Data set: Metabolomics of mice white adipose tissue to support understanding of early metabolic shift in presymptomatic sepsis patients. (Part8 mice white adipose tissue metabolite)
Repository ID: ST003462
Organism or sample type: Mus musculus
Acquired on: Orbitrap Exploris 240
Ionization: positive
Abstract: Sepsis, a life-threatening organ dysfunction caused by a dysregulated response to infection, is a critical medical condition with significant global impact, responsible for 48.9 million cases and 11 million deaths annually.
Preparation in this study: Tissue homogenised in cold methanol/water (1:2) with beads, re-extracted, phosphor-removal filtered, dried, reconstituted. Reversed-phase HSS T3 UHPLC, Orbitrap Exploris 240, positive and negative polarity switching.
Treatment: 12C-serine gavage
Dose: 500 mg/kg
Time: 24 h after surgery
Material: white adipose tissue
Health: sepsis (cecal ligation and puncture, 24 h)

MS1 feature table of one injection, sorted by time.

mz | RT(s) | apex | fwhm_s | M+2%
248.900 | 5 | 1.3e5 | 15 | -
164.984 | 7 | 1.2e5 | 12 | -
278.888 | 7 | 8.0e4 | 11 | -
159.982 | 7 | 7.0e4 | 10 | -
104.963 | 8 | 3.1e5 | 22 | -
88.968 | 8 | 1.8e5 | 15 | -
118.979 | 8 | 1.1e5 | 12 | -
130.963 | 8 | 1.1e5 | 14 | -
131.961 | 8 | 9.2e4 | 19 | -
246.862 | 8 | 6.2e4 | 56 | -
119.959 | 8 | 1.7e5 | 63 | -
485.811 | 8 | 9.0e4 | 54 | -
481.818 | 8 | 6.4e4 | 58 | -
415.845 | 9 | 5.8e4 | 23 | -
308.900 | 10 | 1.1e5 | 50 | -
79.956 | 11 | 4.6e5 | 17 | -
81.954 | 11 | 2.2e5 | 28 | -
96.982 | 11 | 2.2e5 | 31 | -
97.966 | 11 | 9.3e4 | 32 | -
403.860 | 11 | 9.2e4 | 19 | -
103.979 | 11 | 8.2e4 | 22 | -
173.029 | 11 | 2.4e5 | 24 | -
98.980 | 12 | 9.6e4 | 29 | -
160.013 | 13 | 6.6e4 | 28 | -
417.840 | 14 | 1.7e5 | 26 | -
677.335 | 15 | 7.8e4 | 15 | -
429.824 | 15 | 1.3e5 | 37 | -
430.823 | 15 | 7.8e4 | 39 | -
158.017 | 16 | 7.9e4 | 29 | -
161.010 | 16 | 6.3e4 | 30 | -
157.018 | 17 | 7.9e4 | 33 | -
431.819 | 18 | 4.9e5 | 37 | -
114.066 | 19 | 7.2e4 | 61 | -
433.818 | 22 | 8.7e4 | 38 | -
418.811 | 23 | 1.2e5 | 52 | -
258.901 | 23 | 9.3e4 | 39 | -
400.800 | 24 | 2.1e5 | 53 | -
89.964 | 31 | 6.3e5 | 33 | -
460.830 | 31 | 8.5e4 | 48 | -
132.958 | 32 | 5.7e5 | 23 | -
79.956 | 32 | 2.8e5 | 27 | -
172.992 | 33 | 1.9e5 | 49 | -
480.836 | 39 | 1.2e5 | 49 | 58
462.825 | 39 | 3.2e5 | 51 | -
118.966 | 40 | 1.6e5 | 53 | -
463.808 | 40 | 7.7e4 | 40 | -
467.801 | 41 | 6.3e4 | 57 | -
363.790 | 41 | 5.9e4 | 55 | -
90.971 | 41 | 1.1e5 | 49 | -
135.969 | 51 | 4.0e5 | 59 | -
264.873 | 52 | 3.1e5 | 56 | -
263.889 | 52 | 2.6e5 | 56 | -
281.899 | 52 | 9.2e4 | 55 | -
282.883 | 53 | 1.2e5 | 56 | -
484.828 | 54 | 1.2e5 | 56 | -
252.897 | 54 | 5.7e4 | 41 | -
73.969 | 55 | 2.8e5 | 61 | -
470.811 | 55 | 6.3e4 | 55 | -
318.792 | 55 | 5.9e4 | 49 | -
305.148 | 55 | 1.5e5 | 3 | -
265.145 | 55 | 1.4e5 | 3 | -
293.119 | 55 | 1.0e5 | 4 | -
204.220 | 55 | 1.0e5 | 3 | -
303.148 | 55 | 9.5e4 | 3 | -
112.112 | 55 | 8.2e4 | 6 | -
267.143 | 55 | 6.6e4 | 3 | -
295.119 | 55 | 6.0e4 | 3 | -
208.087 | 58 | 7.7e4 | 3 | -
75.092 | 58 | 7.5e4 | 3 | -
88.076 | 58 | 2.7e5 | 11 | -
248.090 | 58 | 1.4e5 | 4 | -
160.181 | 58 | 9.3e4 | 4 | -
599.165 | 61 | 6.6e4 | 3 | -
130.965 | 61 | 5.7e5 | 2 | -
248.900 | 61 | 5.0e5 | 4 | 6
148.976 | 61 | 4.6e5 | 4 | -
232.928 | 61 | 3.3e5 | 2 | -
119.019 | 61 | 2.9e5 | 3 | -
116.986 | 61 | 2.3e5 | 2 | -
216.951 | 61 | 2.0e5 | 2 | -
105.003 | 61 | 1.9e5 | 4 | -
230.890 | 61 | 1.6e5 | 4 | -
214.918 | 61 | 1.6e5 | 2 | -
101.008 | 61 | 1.2e5 | 3 | -
234.961 | 61 | 1.2e5 | 2 | -
132.998 | 61 | 1.1e5 | 4 | 78
266.911 | 61 | 1.0e5 | 4 | -
378.858 | 61 | 9.2e4 | 3 | -
250.939 | 61 | 8.1e4 | 2 | -
490.805 | 61 | 8.1e4 | 2 | -
247.916 | 61 | 7.3e4 | 4 | -
506.778 | 61 | 6.4e4 | 4 | -
88.953 | 61 | 6.2e4 | 4 | -
73.084 | 62 | 2.7e5 | 4 | -
102.970 | 63 | 3.6e5 | 4 | -
89.964 | 63 | 6.0e5 | 10 | -
261.037 | 64 | 4.0e5 | 4 | -
115.037 | 64 | 1.1e5 | 5 | -
304.894 | 65 | 4.5e5 | 2 | -
95.060 | 65 | 3.8e5 | 4 | -
298.187 | 65 | 2.9e5 | 4 | -
147.113 | 65 | 2.2e5 | 4 | -
168.919 | 65 | 1.3e5 | 3 | -
253.910 | 65 | 8.2e4 | 3 | -
164.930 | 66 | 5.9e5 | 3 | -
258.899 | 66 | 4.4e5 | 2 | -
106.951 | 66 | 4.1e5 | 3 | -
379.038 | 66 | 3.5e5 | 3 | -
180.904 | 66 | 3.3e5 | 2 | -
142.948 | 66 | 3.0e5 | 2 | -
236.907 | 66 | 2.8e5 | 3 | -
156.042 | 66 | 1.9e5 | 3 | -
283.019 | 66 | 1.8e5 | 3 | -
373.030 | 66 | 1.5e5 | 3 | -
169.095 | 66 | 1.5e5 | 3 | -
191.077 | 66 | 1.4e5 | 3 | -
140.068 | 66 | 1.3e5 | 3 | -
120.966 | 66 | 1.3e5 | 3 | -
205.047 | 66 | 7.4e4 | 3 | -
305.001 | 66 | 5.7e4 | 3 | -
96.922 | 66 | 2.3e5 | 2 | -
260.053 | 66 | 2.1e5 | 4 | -
216.922 | 66 | 1.8e5 | 3 | -
297.035 | 66 | 1.7e5 | 3 | -
282.035 | 66 | 1.2e5 | 3 | -
84.911 | 66 | 1.2e5 | 4 | -
177.123 | 66 | 6.6e4 | 3 | -
275.053 | 67 | 5.3e5 | 4 | -
80.948 | 67 | 4.7e5 | 3 | -
241.031 | 67 | 2.9e5 | 3 | -
82.945 | 67 | 1.4e5 | 3 | -
189.073 | 67 | 1.4e5 | 6 | -
142.026 | 67 | 1.0e5 | 3 | -
243.026 | 67 | 8.1e4 | 4 | -
76.039 | 68 | 3.3e5 | 3 | -
173.021 | 68 | 2.8e5 | 3 | -
169.986 | 68 | 2.3e5 | 3 | -
98.984 | 68 | 2.0e5 | 3 | -
88.039 | 68 | 1.8e5 | 3 | -
107.930 | 68 | 1.1e5 | 3 | -
161.128 | 68 | 9.7e4 | 5 | -
185.960 | 68 | 8.3e4 | 3 | -
195.003 | 68 | 8.3e4 | 3 | -
109.028 | 68 | 6.2e4 | 3 | -
308.938 | 68 | 4.5e5 | 2 | -
412.113 | 68 | 4.4e5 | 3 | -
148.004 | 68 | 4.0e5 | 3 | -
106.050 | 68 | 3.4e5 | 3 | -
344.915 | 68 | 2.7e5 | 2 | -
346.912 | 68 | 2.5e5 | 2 | -
108.011 | 68 | 1.9e5 | 3 | -
134.045 | 68 | 1.8e5 | 3 | -
252.144 | 68 | 7.3e4 | 6 | -
114.066 | 68 | 6.9e4 | 4 | -
111.075 | 68 | 6.7e4 | 3 | -
206.055 | 69 | 4.0e5 | 3 | -
420.931 | 69 | 1.8e5 | 2 | -
196.968 | 69 | 1.7e5 | 3 | -
109.076 | 69 | 1.3e5 | 3 | -
273.969 | 69 | 1.1e5 | 2 | -
251.037 | 69 | 7.9e4 | 3 | -
222.029 | 69 | 7.0e4 | 3 | -
216.063 | 70 | 4.4e5 | 3 | -
73.969 | 70 | 2.9e5 | 3 | -
86.096 | 70 | 1.7e5 | 4 | -
175.144 | 70 | 1.2e5 | 3 | -
198.053 | 70 | 9.9e4 | 3 | -
347.012 | 70 | 8.2e4 | 2 | -
335.022 | 70 | 8.0e4 | 3 | -
185.070 | 70 | 7.2e4 | 5 | -
198.043 | 70 | 1.1e5 | 3 | -
180.973 | 70 | 7.4e4 | 3 | -
181.957 | 70 | 6.1e4 | 3 | -
148.097 | 71 | 2.3e5 | 4 | -
421.049 | 72 | 3.0e5 | 3 | -
350.004 | 72 | 2.5e5 | 3 | -
102.091 | 73 | 3.4e5 | 4 | -
76.076 | 73 | 1.9e5 | 3 | -
72.937 | 73 | 1.0e5 | 41 | -
146.938 | 73 | 9.6e4 | 8 | -
125.001 | 74 | 6.3e5 | 3 | -
285.070 | 74 | 5.8e5 | 3 | -
192.123 | 74 | 3.1e5 | 3 | -
155.010 | 74 | 2.9e5 | 5 | -
124.998 | 74 | 2.1e5 | 3 | -
102.055 | 74 | 2.1e5 | 5 | -
135.081 | 74 | 2.1e5 | 3 | -
140.143 | 74 | 2.1e5 | 3 | -
170.092 | 74 | 2.0e5 | 4 | -
71.073 | 74 | 1.6e5 | 3 | -
175.988 | 74 | 1.2e5 | 6 | -
164.948 | 74 | 6.7e4 | 7 | -
104.071 | 74 | 4.4e5 | 4 | -
73.969 | 74 | 4.2e5 | 10 | -
106.086 | 74 | 2.6e5 | 3 | -
180.087 | 74 | 2.3e5 | 4 | -
119.959 | 74 | 1.9e5 | 17 | -
75.969 | 74 | 7.4e4 | 15 | -
74.096 | 75 | 2.3e5 | 5 | -
132.102 | 75 | 2.0e5 | 5 | -
148.114 | 76 | 5.0e5 | 3 | -
160.097 | 76 | 2.3e5 | 3 | -
102.128 | 76 | 6.2e4 | 7 | -
207.207 | 77 | 3.1e5 | 2 | -
159.946 | 77 | 1.1e5 | 11 | -
90.091 | 77 | 1.1e5 | 5 | -
144.998 | 77 | 7.4e4 | 5 | -
134.961 | 78 | 2.1e5 | 26 | -
505.831 | 78 | 1.3e5 | 5 | -
140.068 | 78 | 1.2e5 | 4 | -
72.961 | 78 | 8.2e4 | 15 | -
136.953 | 78 | 5.9e4 | 7 | -
159.076 | 78 | 2.1e5 | 3 | -
176.103 | 78 | 1.4e5 | 3 | -
281.899 | 78 | 6.7e4 | 5 | -
287.149 | 78 | 6.6e4 | 7 | -
282.883 | 78 | 6.2e4 | 7 | -
241.130 | 80 | 1.1e5 | 3 | -
118.061 | 80 | 1.1e5 | 3 | -
168.087 | 80 | 4.5e5 | 3 | -
132.102 | 80 | 2.1e5 | 4 | -
150.076 | 80 | 1.9e5 | 3 | -
146.081 | 80 | 1.7e5 | 5 | -
133.050 | 80 | 1.5e5 | 3 | -
263.889 | 80 | 9.9e4 | 7 | -
164.128 | 80 | 8.3e4 | 3 | -
132.066 | 80 | 8.0e4 | 4 | -
196.170 | 80 | 6.9e4 | 3 | -
186.076 | 81 | 3.8e5 | 3 | -
244.079 | 81 | 3.4e5 | 3 | -
138.055 | 81 | 1.7e5 | 3 | -
168.066 | 81 | 1.6e5 | 3 | -
286.961 | 81 | 1.6e5 | 3 | -
126.055 | 81 | 9.8e4 | 3 | -
181.033 | 82 | 2.9e5 | 3 | -
104.071 | 82 | 1.9e5 | 5 | -
87.044 | 82 | 1.2e5 | 3 | -
192.980 | 83 | 5.3e5 | 3 | -
115.037 | 83 | 4.9e5 | 3 | -
193.151 | 83 | 3.3e5 | 3 | -
292.904 | 83 | 1.5e5 | 5 | -
310.914 | 83 | 1.4e5 | 4 | -
68.130 | 84 | 2.4e5 | 3 | -
66.116 | 84 | 1.6e5 | 3 | -
66.115 | 84 | 1.6e5 | 3 | -
288.248 | 84 | 1.3e5 | 3 | -
163.109 | 84 | 6.0e5 | 3 | -
80.049 | 84 | 3.8e5 | 17 | -
68.129 | 84 | 1.7e5 | 5 | -
146.937 | 84 | 9.5e4 | 13 | -
121.954 | 85 | 1.1e5 | 7 | -
73.969 | 86 | 3.8e5 | 9 | -
88.076 | 86 | 3.4e5 | 12 | -
118.943 | 86 | 2.0e5 | 31 | -
175.988 | 86 | 5.8e4 | 24 | -
69.045 | 87 | 5.9e5 | 7 | -
182.102 | 87 | 9.7e4 | 3 | -
242.087 | 87 | 6.9e4 | 14 | -
247.042 | 88 | 1.5e5 | 8 | -
224.076 | 88 | 9.0e4 | 16 | -
360.150 | 88 | 8.7e4 | 4 | -
240.096 | 88 | 8.0e4 | 66 | -
184.073 | 88 | 6.3e4 | 9 | -
244.079 | 88 | 3.8e5 | 3 | -
222.097 | 88 | 3.6e5 | 3 | -
162.076 | 88 | 2.8e5 | 3 | -
144.065 | 88 | 2.6e5 | 4 | -
120.102 | 88 | 1.2e5 | 18 | -
252.144 | 88 | 1.1e5 | 3 | -
126.055 | 88 | 1.0e5 | 5 | -
260.053 | 88 | 6.6e4 | 3 | -
259.113 | 88 | 6.1e4 | 8 | -
168.066 | 89 | 2.1e5 | 4 | -
173.042 | 91 | 4.6e5 | 3 | -
168.087 | 91 | 2.4e5 | 3 | -
150.076 | 91 | 1.5e5 | 3 | -
189.135 | 91 | 1.0e5 | 3 | -
133.050 | 91 | 7.3e4 | 3 | -
114.066 | 91 | 6.4e4 | 6 | -
132.066 | 91 | 6.1e4 | 4 | -
176.128 | 91 | 2.9e5 | 3 | -
177.956 | 92 | 1.7e5 | 42 | -
189.039 | 92 | 9.4e4 | 10 | -
111.055 | 92 | 7.2e4 | 5 | -
193.014 | 93 | 1.1e5 | 2 | -
224.113 | 93 | 7.7e4 | 5 | -
384.150 | 93 | 5.8e4 | 5 | -
162.956 | 93 | 6.3e5 | 3 | -
144.102 | 93 | 4.8e5 | 2 | -
133.074 | 93 | 4.3e5 | 3 | -
80.049 | 93 | 3.4e5 | 7 | -
73.969 | 93 | 3.4e5 | 19 | -
188.128 | 93 | 3.3e5 | 2 | -
100.076 | 93 | 3.1e5 | 3 | -
163.940 | 93 | 2.8e5 | 3 | -
252.144 | 93 | 2.8e5 | 4 | -
87.044 | 93 | 2.0e5 | 3 | -
286.105 | 93 | 2.0e5 | 2 | -
72.961 | 93 | 1.4e5 | 3 | -
134.027 | 93 | 1.3e5 | 2 | -
83.060 | 93 | 1.1e5 | 4 | -
322.879 | 93 | 8.9e4 | 32 | -
252.897 | 93 | 8.8e4 | 29 | -
232.001 | 93 | 8.7e4 | 2 | -
220.118 | 93 | 8.2e4 | 2 | -
162.076 | 93 | 8.1e4 | 3 | -
181.951 | 93 | 7.8e4 | 3 | -
112.051 | 93 | 7.7e4 | 4 | -
193.998 | 93 | 7.2e4 | 3 | -
279.884 | 93 | 6.5e4 | 3 | -
136.048 | 93 | 6.3e4 | 3 | -
180.967 | 93 | 5.8e4 | 6 | -
172.992 | 94 | 2.2e5 | 25 | -
119.959 | 94 | 1.6e5 | 22 | -
94.065 | 94 | 7.1e4 | 4 | -
74.096 | 95 | 3.1e5 | 10 | -
215.016 | 95 | 2.8e5 | 4 | -
260.197 | 95 | 2.3e5 | 4 | -
292.103 | 95 | 7.8e4 | 4 | -
88.076 | 95 | 2.6e5 | 17 | -
169.097 | 95 | 1.2e5 | 4 | -
152.071 | 95 | 6.2e4 | 9 | -
134.118 | 96 | 2.4e5 | 3 | -
186.106 | 97 | 1.2e5 | 4 | -
292.018 | 97 | 9.6e4 | 4 | -
365.105 | 97 | 6.7e4 | 4 | -
171.076 | 98 | 1.9e5 | 4 | -
404.168 | 98 | 9.8e4 | 4 | -
116.107 | 99 | 4.1e5 | 3 | -
90.091 | 99 | 6.1e4 | 14 | -
163.060 | 100 | 8.4e4 | 4 | -
217.068 | 100 | 7.0e4 | 4 | -
114.091 | 102 | 2.7e5 | 21 | -
188.115 | 102 | 6.5e4 | 3 | -
141.066 | 104 | 5.2e5 | 4 | -
190.144 | 104 | 1.4e5 | 5 | -
248.113 | 104 | 9.1e4 | 4 | -
127.073 | 105 | 1.8e5 | 4 | -
203.150 | 106 | 3.9e5 | 4 | -
198.087 | 106 | 2.0e5 | 4 | -
462.825 | 108 | 1.9e5 | 39 | -
363.790 | 108 | 6.4e4 | 37 | -
72.081 | 108 | 2.0e5 | 2 | -
480.836 | 108 | 7.3e4 | 27 | -
255.098 | 109 | 2.0e5 | 3 | -
123.055 | 109 | 1.9e5 | 5 | -
74.097 | 110 | 2.9e5 | 4 | -
116.107 | 110 | 2.1e5 | 3 | -
160.133 | 110 | 6.1e4 | 4 | -
80.053 | 111 | 7.9e4 | 14 | -
173.961 | 111 | 5.7e4 | 45 | -
73.969 | 112 | 3.2e5 | 9 | -
80.053 | 112 | 1.9e5 | 5 | -
470.811 | 112 | 6.7e4 | 25 | -
167.091 | 113 | 4.2e5 | 18 | -
122.071 | 113 | 2.1e5 | 3 | -
223.116 | 113 | 1.5e5 | 23 | -
119.959 | 113 | 1.4e5 | 18 | -
431.819 | 113 | 1.2e5 | 26 | 26
144.048 | 113 | 7.9e4 | 3 | -
140.143 | 113 | 3.6e5 | 3 | -
88.076 | 113 | 2.5e5 | 8 | -
173.165 | 113 | 1.7e5 | 3 | -
395.411 | 113 | 1.4e5 | 2 | -
159.013 | 113 | 1.2e5 | 35 | -
145.134 | 113 | 7.1e4 | 268 | -
189.073 | 114 | 1.7e5 | 18 | -
400.800 | 114 | 9.9e4 | 40 | 18
131.118 | 115 | 2.4e5 | 4 | -
216.098 | 115 | 1.7e5 | 3 | -
162.076 | 116 | 2.6e5 | 3 | -
130.050 | 116 | 9.8e4 | 3 | -
176.103 | 116 | 5.8e4 | 3 | -
132.958 | 117 | 3.0e5 | 47 | -
76.039 | 117 | 1.4e5 | 4 | -
212.113 | 118 | 3.1e5 | 4 | -
217.068 | 118 | 2.6e5 | 4 | -
146.118 | 118 | 1.4e5 | 17 | -
145.050 | 118 | 8.6e4 | 4 | -
104.963 | 118 | 7.4e4 | 51 | -
180.087 | 118 | 7.4e4 | 4 | -
88.076 | 119 | 2.6e5 | 6 | -
130.086 | 120 | 3.1e5 | 4 | -
212.103 | 120 | 7.8e4 | 4 | -
231.170 | 120 | 7.2e4 | 4 | -
229.227 | 121 | 6.0e4 | 3 | -
88.076 | 124 | 2.5e5 | 8 | -
189.087 | 124 | 5.9e4 | 4 | -
150.969 | 124 | 1.6e5 | 49 | -
190.964 | 126 | 1.4e5 | 4 | -
308.899 | 126 | 1.1e5 | 6 | -
161.130 | 128 | 6.1e4 | 4 | -
176.984 | 130 | 8.1e4 | 4 | -
159.969 | 133 | 7.6e4 | 8 | -
141.959 | 134 | 1.8e5 | 7 | -
256.082 | 134 | 9.7e4 | 5 | -
124.039 | 134 | 8.4e4 | 5 | -
113.964 | 134 | 6.4e4 | 7 | -
88.076 | 135 | 2.5e5 | 14 | -
185.185 | 135 | 9.6e4 | 5 | -
